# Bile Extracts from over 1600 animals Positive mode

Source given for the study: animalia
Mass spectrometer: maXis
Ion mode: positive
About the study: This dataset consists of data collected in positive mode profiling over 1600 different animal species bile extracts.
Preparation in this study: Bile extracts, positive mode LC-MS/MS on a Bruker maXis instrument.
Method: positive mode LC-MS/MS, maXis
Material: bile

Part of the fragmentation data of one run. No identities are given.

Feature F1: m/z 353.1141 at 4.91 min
149.0273 20%
177.0077 6%
186.0081 18%
195.0151 100%
204.0200 58%
209.0307 19%
223.0452 33%
241.0044 12%
243.0538 7%
269.0351 16%

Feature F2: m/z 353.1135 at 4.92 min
149.0264 24%
186.0095 21%
195.0145 100%
204.0211 40%
209.0272 14%
223.0468 19%
241.0076 10%
243.0537 12%
269.0353 26%
287.0463 9%

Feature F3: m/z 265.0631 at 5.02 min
143.0293 6%
152.0658 43%
153.0742 32%
159.0220 12%
171.0230 16%
189.0345 100%
190.0312 6%
196.0108 5%
233.0360 10%
265.0628 55%

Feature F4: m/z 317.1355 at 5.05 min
105.0432 4%
105.0792 6%
149.0255 4%
152.0474 4%
161.1402 9%
216.0471 4%
230.1196 5%
289.0953 7%
304.1200 10%
317.1389 100%

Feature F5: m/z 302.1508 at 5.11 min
103.0594 11%
105.0343 6%
105.0759 100%
106.0807 11%
133.0701 60%
140.0488 34%
171.0892 6%
240.1160 6%
242.0954 10%
260.1088 15%

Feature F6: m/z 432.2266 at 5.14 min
105.0755 26%
126.0722 67%
133.0209 5%
133.0692 100%
168.1156 18%
175.1177 8%
240.1146 91%
241.1231 23%
245.0834 6%
300.1718 34%

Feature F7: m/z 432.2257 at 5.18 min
105.0713 14%
126.0717 29%
133.0696 100%
134.0704 13%
138.0437 8%
240.1202 51%
258.1237 29%
300.1271 7%
300.1686 32%
301.1741 12%

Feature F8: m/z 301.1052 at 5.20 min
105.0427 61%
105.0763 50%
133.0709 53%
181.0401 24%
217.1388 24%
239.1685 31%
240.1133 43%
245.1276 100%
284.2990 68%
285.2942 33%

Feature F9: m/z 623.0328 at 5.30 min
393.9720 23%
413.9789 16%
415.9745 12%
455.9867 22%
475.9929 23%
477.9881 37%
540.0062 99%
541.0056 11%
558.0158 31%
623.0321 100%

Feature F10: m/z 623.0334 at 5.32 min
331.9547 13%
393.9713 21%
413.9791 18%
415.9717 17%
455.9877 23%
475.9937 23%
477.9882 37%
540.0066 100%
558.0189 31%
623.0339 82%

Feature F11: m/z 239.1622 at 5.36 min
121.0346 10%
133.0341 16%
134.0337 5%
135.0480 17%
149.0271 62%
150.0302 8%
163.0428 100%
164.0445 22%
167.0364 7%

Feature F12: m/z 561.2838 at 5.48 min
142.9413 100%
148.0016 13%
149.1360 8%
219.1738 7%
255.2078 7%
441.3623 7%
526.3006 10%
528.3206 22%
559.3624 8%
561.2857 29%

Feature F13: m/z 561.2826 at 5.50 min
142.9065 8%
142.9419 100%
144.9306 7%
148.0140 8%
153.1464 7%
231.1801 6%
528.3177 27%
559.2975 8%
559.3716 9%
561.2772 19%

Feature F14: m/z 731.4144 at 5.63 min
169.1723 12%
197.1678 25%
225.1627 33%
230.1218 16%
247.1453 35%
256.1435 8%
302.1513 12%
344.1961 100%
345.1985 22%
507.2610 12%

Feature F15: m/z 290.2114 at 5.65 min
178.0893 100%
179.0934 11%
234.1506 33%
235.1502 4%

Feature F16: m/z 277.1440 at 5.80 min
141.0757 5%
185.0631 34%
186.0661 5%
203.0726 100%
204.0767 12%

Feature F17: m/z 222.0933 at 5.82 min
105.0388 58%
106.0381 6%
121.0344 5%
149.0276 59%
150.0287 4%
178.0786 7%
179.0863 4%
203.0757 6%
204.0831 20%
222.0938 100%

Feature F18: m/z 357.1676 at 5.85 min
98.9947 4%
154.1639 31%
155.1693 4%
189.0184 4%
200.1647 7%
242.2077 5%
245.0794 16%
246.0781 5%
301.0999 5%
357.1672 100%

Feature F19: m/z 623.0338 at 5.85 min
331.9541 14%
393.9703 22%
413.9674 13%
415.9752 17%
455.9844 18%
475.9956 24%
477.9893 45%
540.0064 100%
558.0090 27%
623.0307 95%

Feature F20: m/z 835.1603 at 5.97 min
355.0568 10%
364.0613 30%
373.0667 22%
509.0850 100%
509.5873 60%
510.0887 20%
518.0913 49%
518.5930 29%
519.0936 9%
529.5998 8%

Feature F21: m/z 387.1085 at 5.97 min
153.0734 8%
233.0374 14%
251.0477 8%
327.0770 100%
328.0809 17%

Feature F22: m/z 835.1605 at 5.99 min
355.0563 9%
364.0614 31%
373.0675 22%
509.0861 100%
509.5874 59%
510.0889 21%
518.0923 48%
518.5934 31%
519.0948 10%
529.6010 8%

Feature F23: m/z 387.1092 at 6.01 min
152.0660 4%
153.0722 8%
233.0383 16%
251.0478 9%
327.0770 100%
328.0817 18%

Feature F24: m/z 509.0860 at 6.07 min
104.1128 10%
184.0756 100%
248.9837 7%
327.0759 30%
343.0232 8%
346.0594 7%
355.0457 5%
364.0610 20%
373.0675 12%
401.0518 7%

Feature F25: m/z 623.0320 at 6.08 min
297.1081 13%
299.1246 100%
300.1292 14%
327.0779 29%
349.0605 17%
475.9932 12%
477.9910 20%
540.0060 43%
558.0176 17%
623.0335 44%

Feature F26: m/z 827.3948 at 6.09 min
161.1358 5%
215.1817 8%
327.0771 100%
328.0786 20%
367.3390 7%
459.2544 7%
464.2726 12%
465.3011 45%
466.3028 16%
502.2942 5%

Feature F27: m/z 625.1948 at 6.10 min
245.0800 11%
297.1098 6%
299.1251 100%
300.1296 18%
349.0574 18%
477.9939 4%
540.0087 9%
558.0176 5%
622.0271 57%
623.0329 23%

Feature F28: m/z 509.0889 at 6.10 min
104.1144 22%
184.0777 100%
210.0567 13%
325.0215 21%
327.0776 55%
328.0808 15%
343.0236 18%
346.0475 29%
364.0578 31%
401.0448 26%

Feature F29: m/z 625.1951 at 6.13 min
245.0798 29%
246.0834 4%
299.1252 100%
300.1291 19%
327.0754 5%
349.0599 13%
540.0053 7%
622.0295 35%
623.0355 12%

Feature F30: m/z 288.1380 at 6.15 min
105.0390 100%
106.0419 8%
210.0928 11%
288.1397 15%

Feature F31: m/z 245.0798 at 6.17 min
102.9270 28%
105.0788 34%
152.0709 33%
153.0634 33%
190.9680 87%
194.9557 99%
195.9644 30%
212.9620 100%
230.9744 95%
231.9763 35%

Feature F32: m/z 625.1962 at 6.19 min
245.0769 9%
299.1254 34%
300.1242 5%
349.0564 13%
350.0580 5%
477.9857 6%
540.0053 18%
558.0136 6%
622.0283 100%
623.0298 39%

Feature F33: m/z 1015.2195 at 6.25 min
349.0583 100%
350.0616 18%
363.0736 80%
364.0776 17%
367.0709 4%

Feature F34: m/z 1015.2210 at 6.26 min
349.0582 100%
350.0611 21%
363.0744 77%
364.0771 15%
367.0701 5%

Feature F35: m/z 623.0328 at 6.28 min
299.1255 30%
301.1408 31%
327.0778 66%
393.9691 29%
455.9911 24%
475.9915 20%
477.9874 37%
540.0058 100%
558.0139 34%
623.0322 86%

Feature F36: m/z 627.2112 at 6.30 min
301.1404 100%
302.1447 18%
349.0587 15%

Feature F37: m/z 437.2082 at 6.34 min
149.0280 23%
195.0154 27%
241.0052 38%
259.0154 22%
271.0861 29%
297.0648 100%
315.0734 37%
353.1243 53%
371.1369 21%
409.1894 35%

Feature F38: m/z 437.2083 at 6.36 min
195.0148 22%
241.0028 28%
271.0887 26%
297.0640 100%
298.0685 15%
315.0757 39%
353.1273 46%
371.0099 21%
409.1865 34%
427.0669 19%

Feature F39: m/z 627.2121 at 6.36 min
301.1404 100%
302.1451 20%
349.0599 17%

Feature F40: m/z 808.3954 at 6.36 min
216.0657 5%
310.3085 7%
341.3033 100%
342.3071 25%
421.2692 4%
464.3102 7%
482.3225 12%

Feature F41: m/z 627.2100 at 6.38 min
301.1403 100%
302.1445 19%
349.0592 16%

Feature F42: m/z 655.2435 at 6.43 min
301.1412 100%
302.1451 14%
327.0779 71%
328.0830 15%
377.0889 25%

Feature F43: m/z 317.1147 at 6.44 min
215.0224 33%
240.9994 21%
253.0760 24%
271.0869 100%
272.0879 14%
283.0829 12%
297.0352 25%
297.0687 47%
298.0674 16%
315.0755 25%

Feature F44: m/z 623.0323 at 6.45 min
149.0275 14%
301.1409 58%
327.0770 100%
328.0811 18%
349.0556 10%
455.9872 5%
477.9914 10%
540.0033 24%
558.0164 8%
623.0331 21%

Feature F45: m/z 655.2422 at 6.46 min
301.1407 100%
302.1426 15%
327.0774 88%
328.0804 18%
377.0910 29%
378.0937 5%

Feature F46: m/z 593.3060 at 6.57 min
245.0807 5%
301.1403 59%
302.1432 9%
315.1554 100%
316.1587 19%

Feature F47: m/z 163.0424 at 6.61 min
107.0552 53%
108.0561 12%
135.0484 100%
136.0545 6%
137.0541 5%
163.0434 64%

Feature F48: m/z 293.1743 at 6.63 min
135.0490 6%
149.0278 36%
163.0423 100%
164.0470 14%

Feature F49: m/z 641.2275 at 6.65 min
271.0907 5%
297.0659 21%
301.1398 14%
315.0731 9%
315.1560 100%
316.1609 25%
349.0582 7%
363.0751 5%
381.1184 10%
382.1251 5%

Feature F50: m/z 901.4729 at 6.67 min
265.0103 17%
283.0183 33%
341.3043 19%
443.2534 29%
444.2575 8%
461.2656 9%
623.3178 100%
624.2405 7%
624.3180 32%
625.3282 9%

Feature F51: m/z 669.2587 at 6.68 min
301.1410 100%
302.1445 17%
327.0775 13%
391.1050 63%
392.1077 14%

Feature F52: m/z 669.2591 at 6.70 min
301.1411 100%
302.1439 15%
327.0797 13%
391.1058 68%
392.1086 16%

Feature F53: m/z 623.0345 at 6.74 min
301.1406 100%
327.0770 57%
328.0805 13%
349.0547 14%
393.9671 9%
475.9966 9%
477.9887 16%
540.0055 38%
558.0206 13%
623.0317 33%

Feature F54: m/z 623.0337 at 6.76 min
149.0273 11%
301.1407 100%
327.0778 57%
328.0778 12%
349.0589 16%
393.9704 8%
477.9880 14%
540.0065 37%
558.0178 12%
623.0328 36%

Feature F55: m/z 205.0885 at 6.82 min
121.0351 43%
133.0444 4%
149.0278 100%
149.0580 5%
150.0327 19%
162.1094 5%

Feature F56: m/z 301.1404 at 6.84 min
149.1358 5%
187.1466 7%
201.1256 4%
204.1693 4%
240.0853 4%
245.0816 4%
253.0818 8%
271.0716 12%
272.0876 4%
301.1374 100%

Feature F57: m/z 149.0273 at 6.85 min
111.0507 11%
121.0351 100%
122.0374 7%
149.0272 83%

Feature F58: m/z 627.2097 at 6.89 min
301.1404 100%
302.1449 17%
349.0599 14%

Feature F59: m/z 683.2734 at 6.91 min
301.1415 100%
302.1488 26%
327.0802 6%
405.1252 33%
406.1234 10%

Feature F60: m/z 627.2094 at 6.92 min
301.1399 100%
302.1440 17%
349.0584 14%

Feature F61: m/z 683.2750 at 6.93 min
301.0903 12%
301.1410 100%
302.1399 18%
349.0526 11%
355.2000 15%
355.2263 12%
355.2804 10%
405.0655 8%
405.1236 35%
406.1312 8%

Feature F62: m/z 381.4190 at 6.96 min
133.1031 3%
153.0733 7%
175.0430 4%
213.2357 11%
217.0680 3%
233.0372 5%
251.0465 4%
327.0732 17%
328.0807 4%
381.4174 100%

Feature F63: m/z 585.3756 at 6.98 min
301.1399 43%
302.1513 19%
303.1272 8%
303.1503 15%
304.1556 10%
305.0859 7%
307.2224 100%
308.2278 21%
311.2569 8%
327.0771 5%

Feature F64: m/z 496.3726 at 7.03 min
98.9910 18%
104.1143 11%
184.0759 100%
204.1455 10%
322.2850 12%
322.3485 79%
323.3477 36%
340.3568 27%
421.3326 11%
494.3591 11%

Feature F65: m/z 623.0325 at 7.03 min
301.1407 100%
327.0779 31%
343.1867 15%
349.0574 13%
455.9893 10%
475.9911 10%
477.9838 14%
540.0067 39%
558.0172 11%
623.0305 36%

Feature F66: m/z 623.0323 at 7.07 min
301.1415 100%
327.0781 24%
343.1888 41%
344.1918 10%
349.0611 12%
475.9963 9%
477.9914 13%
540.0052 35%
558.0159 12%
623.0317 32%

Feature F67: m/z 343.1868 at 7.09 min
152.0666 16%
153.0741 15%
228.0929 15%
229.1097 10%
233.0385 31%
251.0482 12%
301.1387 67%
309.0715 8%
327.0757 100%
328.0800 23%

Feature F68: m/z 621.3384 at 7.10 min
301.1412 41%
302.1451 7%
327.0772 8%
343.1867 100%
344.1900 22%
540.0101 10%

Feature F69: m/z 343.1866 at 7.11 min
153.0778 22%
215.0273 9%
228.0977 12%
229.0975 11%
233.0369 38%
251.0493 16%
301.1403 53%
327.0770 100%
328.0826 24%
343.1817 18%

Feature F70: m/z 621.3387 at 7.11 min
245.0800 13%
301.1405 53%
327.0785 14%
343.1878 100%
344.1882 22%
393.9666 11%
475.9936 9%
477.9903 20%
540.0072 42%
558.0201 17%

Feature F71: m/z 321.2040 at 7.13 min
149.0271 75%
150.0324 6%
163.0797 8%
167.0651 6%
191.0725 100%
192.0732 11%
271.0757 8%

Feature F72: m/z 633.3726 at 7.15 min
301.1415 52%
302.1453 18%
303.1391 4%
355.2247 100%
356.2271 16%
357.2070 6%
357.2317 6%

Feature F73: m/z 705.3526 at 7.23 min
184.0769 100%
245.0830 6%
349.0578 51%
349.1980 9%
350.0665 10%
379.2288 7%
379.2812 34%
380.2858 6%
427.2420 9%
431.2222 8%

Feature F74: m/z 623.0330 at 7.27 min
301.1400 100%
327.0786 23%
349.0573 12%
393.9665 15%
455.9868 14%
475.9927 16%
477.9896 26%
540.0058 66%
558.0170 18%
623.0334 50%

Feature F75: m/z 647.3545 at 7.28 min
184.0811 6%
301.1404 100%
302.1486 15%
367.2275 9%
369.2107 67%
370.2014 18%
370.2399 13%
371.2126 5%
371.2521 6%
373.2152 10%

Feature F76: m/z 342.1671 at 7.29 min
152.0737 8%
165.0813 13%
229.1045 13%
233.0408 27%
251.0494 18%
301.1400 97%
327.0259 13%
327.0782 100%
328.0707 9%
328.0948 8%

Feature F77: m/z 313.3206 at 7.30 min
121.1064 3%
130.1645 40%
131.0953 4%
149.0262 10%
158.1946 34%
159.1650 3%
159.1923 5%
201.1982 4%
271.0878 5%
313.3169 100%

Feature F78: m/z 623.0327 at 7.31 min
301.1388 100%
327.0774 17%
349.0629 17%
393.9661 12%
455.9855 10%
475.9941 12%
477.9874 25%
540.0063 51%
558.0153 15%
623.0309 57%

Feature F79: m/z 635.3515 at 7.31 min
245.0798 24%
301.1395 78%
302.1427 12%
355.2214 5%
357.2022 100%
358.2030 20%

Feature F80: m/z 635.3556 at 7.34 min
245.0792 63%
246.0839 8%
301.1411 91%
302.1464 13%
355.2218 4%
357.2026 100%
358.2059 24%

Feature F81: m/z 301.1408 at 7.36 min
105.0746 12%
107.0979 4%
117.0751 5%
138.9952 5%
171.1224 4%
205.0360 5%
214.9896 5%
241.1195 5%
253.0930 4%
301.1410 100%

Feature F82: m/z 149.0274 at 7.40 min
111.0480 5%
112.0543 6%
121.0341 100%
122.0389 15%
149.0247 53%

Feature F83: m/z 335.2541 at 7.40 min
107.0939 15%
121.1036 6%
135.1088 6%
149.0280 100%
175.1155 6%
205.0626 8%
205.0911 46%
244.2158 6%
280.1529 7%
333.2977 7%

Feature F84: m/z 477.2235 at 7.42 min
159.0796 9%
169.0461 10%
219.1824 7%
245.0793 7%
271.1971 6%
299.0813 6%
349.0467 7%
421.1525 14%
446.4106 7%
477.2243 100%

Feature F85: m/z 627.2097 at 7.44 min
301.1408 100%
302.1443 18%
349.0587 15%

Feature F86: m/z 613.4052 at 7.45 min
301.0568 4%
301.1440 34%
302.1400 8%
333.2474 5%
335.1103 5%
335.2577 100%
336.2564 32%
337.1099 4%

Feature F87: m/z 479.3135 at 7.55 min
110.0883 46%
204.0690 45%
225.0388 42%
299.0623 100%
339.2292 33%
341.3083 60%
365.3820 33%
434.3824 36%
446.4012 43%

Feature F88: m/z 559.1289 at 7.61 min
223.0627 2%
224.0590 2%
225.0498 2%
225.0607 3%
226.0475 1%
227.0399 2%
287.0164 2%
301.0605 1%
357.0724 2%
559.1296 100%

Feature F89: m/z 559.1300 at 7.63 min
223.0648 2%
225.0507 3%
285.0119 1%
287.0092 1%
299.0662 1%
300.0671 1%
301.0593 1%
356.0702 1%
358.0707 1%
559.1291 100%

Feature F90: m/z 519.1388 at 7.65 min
149.0271 11%
149.0521 11%
167.0610 35%
281.0543 20%
299.0630 100%
300.0633 37%
301.0607 19%
344.9718 22%
345.9751 16%
359.0295 11%

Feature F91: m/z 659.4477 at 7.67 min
184.0735 5%
301.1423 100%
302.1462 24%
319.1553 5%
381.2604 6%
382.2971 4%
383.2156 7%
383.2536 11%
384.2557 6%

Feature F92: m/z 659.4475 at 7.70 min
184.0629 7%
297.0831 6%
301.1393 100%
302.1291 13%
303.1568 7%
353.2451 10%
383.2038 6%
383.2590 17%
385.1998 6%
385.2320 6%

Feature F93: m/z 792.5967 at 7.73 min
184.0779 100%
185.0806 7%
301.1405 5%
511.2541 6%
511.3111 19%
512.3073 11%
513.3036 4%

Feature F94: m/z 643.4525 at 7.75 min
158.9663 5%
301.0794 7%
301.1426 100%
302.1390 10%
363.3333 6%
365.2639 16%
365.2943 17%
366.2677 5%

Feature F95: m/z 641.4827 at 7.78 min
301.1401 100%
302.1446 14%
363.3339 13%

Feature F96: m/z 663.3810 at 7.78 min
186.2174 7%
287.1136 7%
301.1419 69%
302.1382 11%
341.2656 6%
341.3487 100%
383.2275 6%
383.2535 11%
385.2333 84%
386.2442 25%

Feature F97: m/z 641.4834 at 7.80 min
301.1394 100%
302.1439 21%
363.3307 17%

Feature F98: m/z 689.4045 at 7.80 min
184.0743 22%
251.1254 9%
349.0594 100%
350.0679 17%
361.2606 9%
363.2457 20%
363.3303 86%
364.2569 9%
364.3264 19%
411.2834 13%

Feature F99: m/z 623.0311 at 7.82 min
301.1398 100%
341.3510 42%
342.3557 29%
393.9676 19%
413.9731 21%
475.9915 20%
477.9898 50%
540.0079 100%
558.0168 29%
623.0337 93%

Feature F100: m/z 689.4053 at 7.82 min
184.0764 50%
251.0980 14%
251.1270 53%
301.1441 30%
349.0560 59%
350.0603 23%
363.2502 100%
363.3321 34%
364.2551 19%
409.2684 27%

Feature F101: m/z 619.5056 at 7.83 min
331.9515 17%
341.3507 100%
342.3513 17%
393.9718 24%
413.9706 14%
455.9899 16%
475.9933 36%
477.9875 44%
540.0057 96%
558.0114 27%

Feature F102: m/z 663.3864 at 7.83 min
245.0775 14%
287.1223 8%
301.1376 75%
302.0966 10%
302.1434 32%
337.1070 8%
341.3548 20%
383.2643 13%
385.2331 100%
386.2319 20%

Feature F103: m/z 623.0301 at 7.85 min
301.1389 99%
349.0613 20%
393.9699 29%
413.9785 19%
455.9831 20%
475.9973 19%
477.9928 51%
540.0043 100%
558.0189 42%
623.0299 85%

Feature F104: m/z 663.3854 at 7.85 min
245.0716 5%
301.1401 90%
302.1463 8%
341.3552 9%
383.2453 4%
385.2341 100%
386.2418 19%

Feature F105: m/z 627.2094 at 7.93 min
301.1406 100%
302.1442 19%
349.0590 15%

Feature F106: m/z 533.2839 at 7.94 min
159.0864 4%
177.0818 6%
177.0980 8%
215.1445 7%
233.1600 4%
245.0755 18%
246.0844 5%
477.2268 8%
531.2753 6%
533.2832 100%

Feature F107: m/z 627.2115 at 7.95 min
301.1405 100%
302.1430 19%
349.0599 15%

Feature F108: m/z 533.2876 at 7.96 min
131.0925 3%
135.0512 4%
145.0708 5%
159.1172 4%
215.1481 5%
245.0800 20%
246.0773 3%
329.2427 5%
477.2204 8%
533.2825 100%

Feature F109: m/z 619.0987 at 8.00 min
204.9805 10%
331.9550 20%
393.9722 26%
415.9706 12%
455.9867 21%
475.9963 29%
477.9902 54%
540.0062 100%
558.0106 38%
619.1003 45%

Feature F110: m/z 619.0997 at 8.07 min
393.9726 25%
413.9695 11%
415.9684 13%
455.9794 13%
475.9926 20%
477.9883 32%
540.0090 85%
541.0180 11%
558.0216 25%
619.0956 100%

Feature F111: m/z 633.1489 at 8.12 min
223.0663 1%
225.0471 1%
299.0609 1%
300.0603 1%
301.0596 1%
355.0676 1%
356.0721 1%
357.0661 2%
358.0685 1%
633.1484 100%

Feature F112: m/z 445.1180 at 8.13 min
149.0496 24%
167.0599 100%
225.0430 70%
226.0388 14%
299.0624 27%
341.0093 14%
342.9954 22%
359.0226 65%
360.0203 22%
361.0245 20%

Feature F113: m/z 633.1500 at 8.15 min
225.0453 1%
285.0138 1%
286.0097 1%
299.0609 1%
300.0670 1%
301.0596 1%
301.1394 1%
355.0723 1%
357.0589 2%
633.1497 100%

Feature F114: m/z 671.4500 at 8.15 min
301.1409 28%
302.1440 6%
393.2948 100%
394.2963 26%

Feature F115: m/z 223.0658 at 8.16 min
105.0373 43%
120.9586 46%
151.0326 39%
161.0075 42%
191.0121 39%
207.0289 37%
208.0360 100%
209.0105 75%

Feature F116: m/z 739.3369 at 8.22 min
158.1945 5%
186.2254 6%
301.1405 6%
369.3816 100%
370.3856 27%
413.2640 19%
414.2694 4%

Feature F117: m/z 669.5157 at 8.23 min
301.1400 100%
302.1426 19%
391.3642 20%
392.3701 5%

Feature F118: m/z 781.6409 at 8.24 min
184.0747 9%
301.1389 13%
391.3629 11%
393.2970 4%
413.2635 100%
414.2674 30%
415.2702 4%
